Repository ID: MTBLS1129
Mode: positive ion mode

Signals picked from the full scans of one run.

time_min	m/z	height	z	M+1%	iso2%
7.59	755.372	7.0e3	1	38	-
7.59	91.053	6.9e3	-	-	-
7.59	175.147	6.5e3	-	-	-
7.59	105.069	6.4e3	-	-	-
7.59	161.096	6.1e3	-	-	-
7.59	193.120	6.0e3	-	-	-
7.59	147.116	5.8e3	-	-	-
7.59	802.536	5.7e3	-	-	-
7.59	117.069	5.6e3	-	-	-
7.59	270.279	3.7e4	1	17	-
7.59	760.863	2.7e4	-	-	-
7.59	796.587	1.1e4	-	-	-
7.59	223.167	1.1e4	-	-	-
7.59	876.570	9.2e3	1	47	31
7.59	770.607	8.6e3	-	-	-
7.59	185.132	7.9e3	-	-	-
7.59	848.542	5.6e3	1	27	-
7.60	732.553	3.9e4	1	22	-
7.60	731.540	2.1e4	-	-	-
7.60	747.601	1.2e4	1	30	-
7.60	745.592	5.4e3	-	-	-
7.60	502.327	1.2e4	1	28	-
7.61	313.273	5.9e4	1	18	-
7.61	282.277	3.7e4	1	18	-
7.62	425.286	1.2e4	1	24	-
7.62	185.118	6.4e3	-	-	-
7.64	123.090	5.8e3	-	-	-
7.65	369.208	1.9e4	-	-	-
7.65	174.128	6.0e3	-	-	-
7.65	385.178	5.4e3	-	-	-
7.66	387.183	2.6e4	1	22	34
7.67	375.228	3.5e4	1	19	-
7.67	506.359	1.2e4	1	29	-
7.67	443.216	5.8e3	-	-	-
7.68	343.286	1.6e4	2	48	-
7.68	546.486	7.7e3	1	46	-
7.68	834.593	3.2e4	-	-	-
7.68	746.598	3.1e4	-	-	-
7.68	724.513	1.9e4	-	-	-
7.68	789.618	1.6e4	-	-	-
7.68	876.568	1.6e4	-	-	-
7.68	161.132	1.4e4	-	-	-
7.68	678.504	1.3e4	1	36	-
7.68	147.116	1.2e4	-	-	-
7.68	824.553	1.0e4	-	-	-
7.68	259.242	9.8e3	-	-	-
7.68	565.312	9.5e3	1	31	-
7.68	221.227	8.8e3	-	-	-
7.68	338.341	8.7e3	-	-	-
7.68	802.536	8.5e3	-	-	-
7.68	543.476	8.4e3	-	-	-
7.68	376.318	8.0e3	1	33	-
7.68	437.194	7.5e3	-	-	-
7.68	135.117	7.1e3	-	-	-
7.68	750.533	7.1e3	1	42	-
7.68	303.216	5.9e3	-	-	-
7.68	749.513	5.5e3	-	-	-
7.69	281.247	6.3e4	-	-	-
7.69	727.563	5.4e4	-	-	-
7.69	766.571	3.8e4	1	33	-
7.69	759.571	3.7e4	-	-	-
7.69	828.549	3.6e4	1	40	-
7.69	830.565	3.6e4	1	29	-
7.69	319.195	3.5e4	1	21	-
7.69	794.591	3.1e4	1	28	45
7.69	335.165	2.4e4	1	20	-
7.69	725.830	2.2e4	1	9	-
7.69	783.073	2.0e4	-	-	-
7.69	341.304	1.7e4	-	-	-
7.69	741.532	1.7e4	1	69	-
7.69	583.325	1.7e4	1	28	-
7.69	175.148	1.6e4	-	-	-
7.69	854.562	1.6e4	1	39	-
7.69	790.559	1.6e4	1	30	-
7.69	189.163	1.5e4	-	-	-
7.69	835.661	1.5e4	-	-	-
7.69	740.547	1.4e4	-	-	-
7.69	808.870	1.4e4	-	-	-
7.69	792.585	1.3e4	-	-	-
7.69	744.589	1.3e4	-	-	-
7.69	193.158	1.1e4	-	-	-
7.69	149.132	1.1e4	-	-	-
7.69	816.580	1.1e4	1	32	-
7.69	179.142	1.1e4	-	-	-
7.69	734.583	1.0e4	-	-	-
7.69	163.148	1.0e4	-	-	-
7.69	207.173	1.0e4	1	18	-
7.69	836.606	1.0e4	-	-	-
7.69	772.611	1.0e4	1	33	-
7.69	344.242	1.0e4	1	31	19
7.69	848.539	9.9e3	1	34	-
7.69	133.101	9.2e3	-	-	-
7.69	793.554	8.1e3	-	-	-
7.69	360.221	8.0e3	-	-	-
7.69	341.161	7.4e3	-	-	-
7.69	461.193	7.2e3	-	-	-
7.69	764.541	7.0e3	1	31	-
7.69	119.085	7.0e3	-	-	-
7.69	599.502	6.8e3	1	46	-
7.69	105.068	6.5e3	-	-	-
7.69	165.126	6.5e3	-	-	-
7.69	818.594	6.1e3	-	-	-
7.69	718.572	5.8e3	1	66	-
7.69	109.100	5.7e3	-	-	-
7.69	625.518	5.6e3	1	37	-
7.69	91.054	5.6e3	-	-	-
7.69	575.503	5.4e3	-	-	-
7.69	709.373	5.4e3	1	37	-
7.69	121.100	5.4e3	-	-	-
7.69	325.212	4.2e4	1	15	4
7.69	700.487	3.7e4	1	31	9
7.69	723.494	2.5e4	-	-	-
7.69	413.266	1.9e4	1	25	-
7.69	728.517	1.9e4	1	25	-
7.69	666.482	1.4e4	1	33	-
7.69	469.230	1.4e4	1	25	-
7.69	707.376	1.3e4	-	-	-
7.69	393.199	1.2e4	1	18	-
7.69	639.389	1.2e4	1	39	53
7.69	407.254	9.8e3	1	24	-
7.69	820.516	8.6e3	1	41	-
7.69	858.595	5.8e3	-	-	-
7.69	733.579	5.6e3	-	-	-
7.70	850.553	6.2e4	1	34	10
7.70	447.247	1.3e4	1	18	-
7.70	877.572	7.0e3	1	72	26
7.70	822.525	5.8e3	-	-	-
7.71	626.403	6.6e3	-	-	-
7.71	624.320	6.5e3	-	-	-
7.71	645.297	5.4e3	-	-	-
7.71	265.250	2.3e4	1	17	-
7.71	450.292	8.4e3	-	-	-
7.71	247.241	8.2e3	1	19	-
7.72	339.291	5.3e4	1	18	-
7.72	357.299	2.5e4	1	21	-
7.72	494.316	8.5e3	-	-	-
7.72	623.316	2.5e4	-	-	-
7.72	429.299	6.4e3	-	-	-
7.73	537.340	2.9e4	-	-	-
7.73	353.265	1.6e4	-	-	-
7.73	415.235	1.1e4	-	-	-
7.73	185.115	9.5e3	-	-	-
7.73	354.282	7.1e3	-	-	-
7.73	350.258	5.4e3	-	-	-
7.78	197.173	2.3e4	-	-	-
7.78	628.501	7.0e3	-	-	-
7.78	338.343	6.1e3	-	-	-
7.78	510.354	5.3e4	1	21	-
7.79	210.127	1.4e4	1	17	-
7.80	538.484	8.5e3	1	33	-
7.80	552.404	4.0e4	1	25	-
7.80	574.383	2.0e4	1	28	-
7.80	584.474	8.2e3	1	29	-
7.80	427.304	7.6e3	-	-	-
7.81	512.501	2.5e4	1	31	-
7.81	331.262	4.2e4	1	22	-
7.81	375.227	2.8e4	-	-	-
7.81	387.182	8.4e3	1	26	39
7.81	196.313	5.7e3	-	-	-
7.82	247.241	2.0e4	1	19	-
7.82	379.283	6.5e4	1	19	-
7.82	540.447	9.3e3	1	31	-
7.83	194.153	1.7e4	-	-	-
7.83	441.249	1.0e4	-	-	-
7.83	537.350	2.8e4	-	-	-
7.83	558.353	2.6e4	-	-	-
7.84	496.419	7.3e3	1	29	-
7.84	501.375	7.1e3	1	31	-
7.84	559.364	6.8e3	-	-	-
7.85	363.182	5.2e4	1	19	32
7.85	578.417	3.0e4	1	26	-
7.85	351.226	1.9e4	1	19	-
7.85	600.400	1.6e4	-	-	-
7.85	289.250	1.5e4	1	21	-
7.85	345.210	7.5e3	-	-	-
7.86	457.352	8.4e3	1	34	-
7.87	559.130	1.8e4	1	47	32
7.87	371.100	1.4e4	1	31	21
7.87	355.070	1.2e4	1	29	-
7.87	539.344	6.7e3	-	-	-
7.88	199.188	8.9e3	-	-	-
7.89	91.505	1.5e4	-	-	-
7.89	165.989	1.0e4	-	-	-
7.90	867.541	2.3e4	1	43	-
7.90	98.961	1.7e4	-	-	-
7.90	140.996	1.4e4	-	-	-
7.90	100.956	6.7e3	-	-	-
7.91	90.508	3.9e4	-	-	-
7.91	229.139	8.0e3	-	-	-
7.92	279.092	2.4e4	-	-	-
7.92	893.556	7.2e3	1	46	-
7.92	488.358	3.3e4	-	-	-
7.92	184.985	1.5e4	1	9	-
7.92	166.104	5.9e3	-	-	-
7.93	141.984	3.5e4	1	17	-
7.94	99.513	1.1e4	-	-	-
7.94	143.959	9.6e3	-	-	-
7.94	328.319	1.7e4	-	-	-
7.95	489.361	7.7e3	1	18	-
7.95	217.104	7.7e3	-	-	-
7.95	428.334	7.6e3	-	-	-
7.95	882.491	6.4e3	-	-	-
7.95	472.362	6.3e3	-	-	-
7.96	186.981	6.1e3	-	-	-
7.97	473.299	1.0e4	1	30	-
7.98	538.329	4.1e4	1	22	-
7.98	494.589	3.8e4	1	8	-
7.98	322.347	9.0e3	1	27	-
7.98	667.559	6.1e3	1	45	-
7.99	536.406	1.2e4	-	-	-
8.01	284.297	2.2e4	-	-	-
8.01	393.212	9.3e3	-	-	-
8.01	310.310	6.4e3	-	-	-
8.01	280.097	6.3e3	-	-	-
8.01	389.197	3.1e4	1	21	35
8.01	377.242	2.9e4	1	21	5
8.01	496.371	2.3e4	-	-	-
8.01	354.285	7.1e3	-	-	-
8.01	387.198	6.0e3	-	-	-
8.02	564.340	1.2e4	1	33	-
8.02	518.354	1.1e4	1	22	-
8.02	562.420	8.2e3	1	33	-
8.02	520.608	6.4e3	-	-	-
8.02	734.565	1.0e4	-	-	-
8.02	733.555	8.1e3	-	-	-
8.03	184.073	2.0e4	-	-	-
8.04	540.533	2.1e4	1	33	6
8.04	561.409	5.6e3	-	-	-
8.05	538.423	2.5e4	1	29	-
8.05	217.104	7.2e3	-	-	-
8.08	564.437	1.2e4	1	31	-
8.08	236.070	6.1e3	-	-	-
8.09	395.219	3.8e4	1	21	34
8.09	560.406	1.5e4	-	-	-
8.09	354.194	7.6e3	-	-	-
8.09	372.295	6.1e3	1	23	-
8.09	586.420	1.5e4	1	35	-
8.09	393.219	5.6e3	-	-	-
8.10	740.538	1.4e4	-	-	-
8.10	236.073	6.1e3	-	-	-
8.11	229.139	5.4e3	-	-	-
8.12	734.583	7.0e3	-	-	-
8.13	546.391	4.6e4	1	26	6
8.13	339.287	1.1e4	1	23	-
8.14	265.253	4.7e4	1	20	-
8.14	568.372	2.7e4	1	36	7
8.14	792.579	1.9e4	-	-	-
8.14	339.182	1.7e4	1	17	30
8.14	433.270	1.1e4	1	26	-
8.14	824.551	1.0e4	-	-	-
8.14	283.261	7.0e3	-	-	-
8.14	610.420	6.5e3	1	32	-
8.14	850.552	6.3e4	1	35	12
8.14	828.550	5.0e4	1	35	-
8.14	493.312	5.0e4	1	23	-
8.14	700.487	4.5e4	-	-	-
8.14	783.074	4.3e4	1	11	-
8.14	794.592	3.5e4	1	25	54
8.14	581.366	3.5e4	1	28	-
8.14	725.830	3.0e4	1	9	-
8.14	808.867	2.9e4	1	5	-
8.14	728.517	2.5e4	1	22	-
8.14	625.391	2.3e4	1	35	7
8.14	380.209	2.1e4	1	22	37
8.14	783.212	1.7e4	1	15	-
8.14	681.576	1.7e4	1	42	-
8.14	876.567	1.5e4	1	43	25
8.14	790.558	1.3e4	1	37	-
8.14	816.581	1.2e4	1	37	-
8.14	802.533	1.2e4	-	-	-
8.14	780.831	1.1e4	-	-	-
8.14	848.541	9.5e3	1	34	-
8.14	793.556	8.3e3	-	-	-
8.14	764.541	7.7e3	1	22	-
8.14	818.598	7.2e3	1	19	-
8.14	483.243	7.1e3	-	-	-
8.14	872.536	6.8e3	1	33	-
8.14	750.524	6.3e3	1	33	-
8.14	437.193	5.9e3	1	27	-
8.14	713.444	5.9e3	-	-	-
8.14	327.225	5.6e3	-	-	-
8.14	363.288	5.5e3	-	-	-
8.15	766.565	5.6e4	1	34	-
8.15	449.288	4.6e4	1	22	5
8.15	495.246	4.6e4	1	20	3
8.15	537.341	4.6e4	1	27	5
8.15	701.559	4.3e4	1	42	-
8.15	834.593	4.1e4	-	-	-
8.15	798.539	4.1e4	1	28	-
8.15	740.536	3.6e4	1	64	-
8.15	473.264	3.6e4	1	21	-
8.15	405.261	3.2e4	-	-	-
8.15	413.266	1.9e4	1	25	-
8.15	854.563	1.6e4	1	39	-
8.15	666.482	1.5e4	1	37	14
8.15	856.576	1.5e4	1	37	-
8.15	836.606	1.2e4	1	31	-
8.15	301.075	1.0e4	1	21	-
8.15	820.517	1.0e4	1	43	58
8.15	846.524	9.4e3	1	28	-
8.15	714.502	7.6e3	1	31	-
8.15	378.210	7.5e3	-	-	-
8.15	749.512	7.4e3	-	-	-
8.15	778.820	6.4e3	-	-	-
8.15	804.839	6.4e3	-	-	-
8.15	745.479	6.3e3	-	-	-
8.15	818.591	6.3e3	1	22	-
8.15	858.593	6.2e3	-	-	-
8.15	461.263	6.1e3	-	-	-
8.15	776.522	5.4e3	-	-	-
8.15	740.529	3.3e4	1	69	-
8.15	361.234	1.6e4	-	-	-
8.15	835.660	1.4e4	-	-	-
8.15	742.545	1.3e4	1	31	-
8.15	651.566	1.1e4	1	41	-
8.15	247.241	9.2e3	1	18	-
8.18	719.627	6.2e3	1	44	-
8.20	365.303	1.1e4	1	24	-
8.20	590.451	5.9e3	1	30	-
8.21	217.104	6.6e3	-	-	-
8.22	310.309	3.3e4	1	19	4
8.22	351.289	7.8e3	-	-	-
8.22	383.204	1.2e4	-	-	-
8.22	734.565	6.6e3	-	-	-
8.23	284.295	3.8e4	-	-	-
8.23	473.298	3.6e4	1	21	4
8.23	494.567	9.8e3	1	38	-
8.23	451.317	2.6e4	1	23	-
8.23	494.563	9.6e3	1	39	-
8.23	236.070	6.1e3	-	-	-
8.28	727.578	7.3e3	-	-	-
8.28	236.073	6.8e3	-	-	-
8.30	336.325	9.5e3	1	24	-
8.30	472.362	5.4e3	-	-	-
8.31	831.566	6.6e3	-	-	-
8.31	354.285	7.3e3	1	22	-
8.35	229.139	9.0e3	-	-	-
8.36	136.021	6.1e3	-	-	-
8.37	341.305	2.9e4	1	20	-
8.37	425.214	1.1e4	-	-	-
8.37	357.137	7.5e3	-	-	-
8.37	312.091	5.7e3	-	-	-
8.39	685.434	1.1e4	-	-	-
8.40	236.070	6.7e3	-	-	-
8.42	229.142	9.7e3	-	-	-
8.43	299.139	6.2e3	-	-	-
8.43	522.596	1.2e4	1	36	-
8.44	663.453	2.1e4	-	-	-
8.46	708.505	1.6e4	1	44	-
8.48	688.535	1.7e4	1	38	13
8.48	693.487	8.1e3	1	39	10
8.50	644.507	2.0e4	1	39	8
8.50	649.463	1.5e4	-	-	-
8.51	279.096	5.4e4	-	-	-
8.51	284.297	2.4e4	-	-	-
8.51	312.328	1.4e4	-	-	-
8.51	241.885	8.4e3	-	-	-
8.51	478.336	7.1e3	-	-	-
8.51	236.070	6.7e3	-	-	-
8.52	561.412	3.2e4	1	30	6
8.52	605.439	2.9e4	1	31	-
8.52	600.484	2.1e4	1	35	7
8.52	229.139	9.4e3	-	-	-
8.52	359.240	7.0e3	-	-	-
8.52	517.386	2.4e4	1	29	6
8.52	556.457	1.9e4	1	28	6
8.52	557.456	5.7e3	1	21	-
8.52	540.461	5.7e3	1	34	-
8.53	279.092	1.6e4	-	-	-
8.53	473.361	7.9e3	1	23	-
8.53	512.430	6.3e3	1	38	-
8.53	220.023	5.6e3	1	16	-
8.53	217.104	8.4e3	-	-	-
8.53	199.188	6.4e3	-	-	-
8.55	261.130	8.1e3	-	-	-
8.58	220.026	5.5e3	-	-	-
8.59	391.284	5.6e4	1	23	7
8.59	413.471	1.7e4	1	5	-
8.59	149.023	1.3e4	-	-	-
8.59	261.133	7.9e3	-	-	-
8.59	429.238	6.6e3	1	27	-
8.63	236.070	6.1e3	-	-	-
8.64	234.040	2.2e4	-	-	-
8.64	118.065	6.2e3	-	-	-
8.64	220.023	6.0e3	1	15	-
8.65	401.341	8.1e3	1	31	-
8.65	830.568	7.8e3	-	-	-
8.66	754.533	2.7e4	1	36	-
8.66	261.133	8.1e3	-	-	-
8.66	550.626	7.9e3	1	40	-
8.66	733.554	1.0e4	-	-	-
8.66	220.026	6.3e3	-	-	-
8.67	459.304	8.4e3	-	-	-
8.73	229.139	7.4e3	-	-	-
8.75	321.315	7.0e3	-	-	-
8.81	279.096	1.1e4	-	-	-
8.84	312.325	1.1e4	1	23	3
8.89	229.142	6.0e3	-	-	-
8.93	217.107	5.9e3	-	-	-
9.00	209.203	2.2e4	-	-	-
